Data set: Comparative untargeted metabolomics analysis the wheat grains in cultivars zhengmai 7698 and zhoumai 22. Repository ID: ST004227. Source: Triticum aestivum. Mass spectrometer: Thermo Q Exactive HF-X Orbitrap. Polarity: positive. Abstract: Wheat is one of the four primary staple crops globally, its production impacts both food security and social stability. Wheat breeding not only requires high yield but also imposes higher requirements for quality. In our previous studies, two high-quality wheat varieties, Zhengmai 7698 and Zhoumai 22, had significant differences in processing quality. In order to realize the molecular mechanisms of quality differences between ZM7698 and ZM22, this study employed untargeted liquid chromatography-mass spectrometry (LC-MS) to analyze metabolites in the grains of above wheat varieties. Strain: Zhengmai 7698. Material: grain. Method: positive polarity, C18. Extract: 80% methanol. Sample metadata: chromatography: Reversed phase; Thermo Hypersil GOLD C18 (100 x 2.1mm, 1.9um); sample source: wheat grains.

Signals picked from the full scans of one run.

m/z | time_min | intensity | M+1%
583.1630 | 5.27 | 3.5e6 | -
433.1494 | 5.27 | 3.3e6 | -
342.2388 | 5.28 | 1.1e7 | 17
226.0688 | 5.28 | 8.5e6 | -
696.0568 | 5.28 | 4.7e6 | -
158.0812 | 5.28 | 3.8e6 | -
927.4065 | 5.28 | 3.7e6 | -
609.1784 | 5.28 | 3.3e6 | -
371.1966 | 5.29 | 2.3e7 | 21
331.1000 | 5.29 | 1.1e7 | -
454.2338 | 5.29 | 9.8e6 | 29
513.1582 | 5.29 | 8.7e6 | 23
168.1244 | 5.29 | 5.1e6 | -
579.1683 | 5.29 | 5.1e6 | 35
361.1108 | 5.29 | 5.0e6 | -
695.8067 | 5.29 | 4.2e6 | -
402.1396 | 5.29 | 4.1e6 | -
439.1578 | 5.29 | 3.9e6 | -
555.2046 | 5.29 | 3.6e6 | -
549.1582 | 5.29 | 3.5e6 | -
130.1591 | 5.30 | 2.5e7 | 10
349.1835 | 5.30 | 9.4e6 | 18
295.1152 | 5.30 | 7.5e6 | -
1162.8685 | 5.30 | 4.8e6 | -
153.0520 | 5.30 | 3.8e6 | -
343.1728 | 5.30 | 3.6e6 | -
516.1982 | 5.30 | 3.5e6 | -
169.0501 | 5.31 | 7.8e6 | -
483.1479 | 5.31 | 4.4e6 | -
427.1945 | 5.31 | 4.2e6 | -
484.2441 | 5.31 | 3.7e6 | -
206.0426 | 5.32 | 8.0e6 | -
194.0816 | 5.32 | 4.5e6 | -
547.1449 | 5.33 | 1.7e7 | 27
323.1103 | 5.33 | 3.8e6 | -
553.1898 | 5.33 | 3.3e6 | -
301.1192 | 5.34 | 2.6e7 | 12
479.1738 | 5.34 | 1.3e7 | -
293.0997 | 5.34 | 9.4e6 | 13
225.1099 | 5.34 | 7.8e6 | -
